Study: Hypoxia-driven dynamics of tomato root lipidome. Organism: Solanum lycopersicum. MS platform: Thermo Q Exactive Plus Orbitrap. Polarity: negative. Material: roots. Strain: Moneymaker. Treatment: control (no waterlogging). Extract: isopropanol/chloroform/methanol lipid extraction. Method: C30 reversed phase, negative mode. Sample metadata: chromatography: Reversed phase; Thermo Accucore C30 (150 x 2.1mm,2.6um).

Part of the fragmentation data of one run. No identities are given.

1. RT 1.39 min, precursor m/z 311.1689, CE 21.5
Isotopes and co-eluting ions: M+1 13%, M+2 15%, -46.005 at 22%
311.1688 (100), 171.1019 (13), 293.2123 (5), 201.1129 (3), 70.9215 (2), 275.2015 (1), 139.1114 (1), 185.1171 (1), 70.9257 (1), 265.1479 (1), 183.0121 (1), 161.8835 (1), 301.7741 (1), 114.0886 (1)

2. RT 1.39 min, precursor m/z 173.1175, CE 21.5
116.9271 (100), 99.9243 (81), 68.9202 (75), 115.9194 (75), 173.1175 (51), 100.9320 (23), 111.0801 (22), 129.9352 (14), 59.0122 (11), 85.9450 (6), 57.0330 (6), 147.9449 (4), 129.8781 (4), 101.9398 (4), 71.0123 (4), 155.1067 (3), 59.0150 (3), 129.0911 (3)

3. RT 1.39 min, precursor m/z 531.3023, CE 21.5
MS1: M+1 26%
265.1478 (100), 69.9866 (23), 265.1762 (4)

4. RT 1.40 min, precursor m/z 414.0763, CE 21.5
265.1479 (100), 266.1503 (6), 99.9248 (5), 257.0477 (4), 370.0877 (4), 143.9103 (3)

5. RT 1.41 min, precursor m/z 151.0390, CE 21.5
136.0154 (100), 90.9320 (63), 118.8984 (57), 151.0389 (52), 92.9274 (51), 91.9298 (40), 94.9251 (30), 93.9454 (21), 106.9168 (18), 90.9218 (14), 93.0327 (13), 109.9407 (12), 107.0487 (11)

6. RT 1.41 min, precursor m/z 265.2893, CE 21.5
96.9584 (100)

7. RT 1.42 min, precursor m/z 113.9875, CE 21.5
68.9943 (100), 69.9976 (94), 97.9298 (53), 113.9877 (21), 65.9542 (4)

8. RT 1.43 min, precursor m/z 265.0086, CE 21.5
96.9584 (100)

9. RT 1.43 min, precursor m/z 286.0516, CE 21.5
260.0717 (100), 115.9196 (35), 116.9271 (33), 242.0614 (25), 99.9243 (17), 286.0517 (12), 51.0141 (7), 129.0768 (6)

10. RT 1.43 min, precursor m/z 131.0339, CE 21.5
99.9244 (100), 113.9249 (99), 71.0291 (20), 87.0436 (17), 71.0337 (13), 85.0643 (12), 71.0369 (10), 131.0339 (7), 56.8940 (5), 92.0077 (5)

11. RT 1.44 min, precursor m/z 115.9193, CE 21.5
115.9194 (100), 99.9243 (10)

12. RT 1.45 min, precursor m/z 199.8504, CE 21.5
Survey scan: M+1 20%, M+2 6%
199.8503 (100), 99.9240 (3)

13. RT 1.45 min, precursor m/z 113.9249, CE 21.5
113.9249 (100), 69.9976 (19), 68.9943 (18), 97.9299 (11), 78.9177 (1)

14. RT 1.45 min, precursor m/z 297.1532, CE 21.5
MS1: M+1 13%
297.1530 (100), 71.0025 (8), 108.9301 (1), 221.0688 (1)

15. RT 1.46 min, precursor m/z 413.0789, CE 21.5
265.1479 (100), 154.8945 (13), 321.0679 (8), 367.0732 (5), 114.9776 (5), 393.3883 (5), 238.9466 (5), 128.1607 (5)

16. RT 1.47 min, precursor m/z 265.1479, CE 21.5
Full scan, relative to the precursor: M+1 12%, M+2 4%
265.1479 (100), 96.9584 (1)

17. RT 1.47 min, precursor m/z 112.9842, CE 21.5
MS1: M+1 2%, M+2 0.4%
68.9942 (100), 112.9843 (10)

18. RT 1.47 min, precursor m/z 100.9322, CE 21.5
100.9321 (100), 100.9245 (65), 99.9244 (43), 100.8980 (1), 100.9629 (1)

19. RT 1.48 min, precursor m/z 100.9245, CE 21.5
100.9245 (100), 83.9293 (1)

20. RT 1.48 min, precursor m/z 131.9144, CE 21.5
115.9194 (100), 99.9244 (23), 100.9322 (5)

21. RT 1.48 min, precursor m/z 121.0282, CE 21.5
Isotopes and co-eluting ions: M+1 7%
121.0281 (100), 70.6576 (4), 70.6534 (2), 66.7781 (1)

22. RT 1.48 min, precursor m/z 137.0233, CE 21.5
137.0232 (100), 93.0330 (18), 93.0444 (8), 59.9912 (3), 122.9094 (3)

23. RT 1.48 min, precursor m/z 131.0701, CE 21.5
99.9244 (100), 113.9249 (93), 131.0703 (14), 87.0437 (13), 85.0644 (8)

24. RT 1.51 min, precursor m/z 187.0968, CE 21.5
187.0968 (100), 125.0957 (42), 113.9251 (20), 99.9243 (11), 97.9299 (8), 98.9376 (6), 142.9278 (5), 59.0124 (4), 143.1059 (3)

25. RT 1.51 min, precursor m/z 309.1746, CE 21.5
309.1742 (100), 291.1969 (24), 155.1066 (9), 193.1225 (6), 171.1022 (6), 137.0957 (4), 265.2172 (3), 281.2130 (3), 151.8741 (2), 288.1380 (2), 107.8483 (2)

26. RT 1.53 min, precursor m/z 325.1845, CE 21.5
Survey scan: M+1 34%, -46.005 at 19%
325.1843 (100), 69.9002 (11), 310.3847 (1), 186.9525 (1), 184.8563 (1)

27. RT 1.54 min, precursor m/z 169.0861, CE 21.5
125.0958 (100), 169.0861 (41), 134.8937 (13), 121.1438 (5)

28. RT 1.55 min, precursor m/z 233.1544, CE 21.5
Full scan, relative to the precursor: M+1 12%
233.1544 (100), 188.9413 (1), 100.0777 (1), 143.9083 (1)

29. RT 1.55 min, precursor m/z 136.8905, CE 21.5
136.8905 (100), 93.0331 (4), 93.0440 (3), 135.0003 (2), 76.8953 (1)

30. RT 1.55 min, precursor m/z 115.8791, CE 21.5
99.9243 (100), 115.8784 (7)
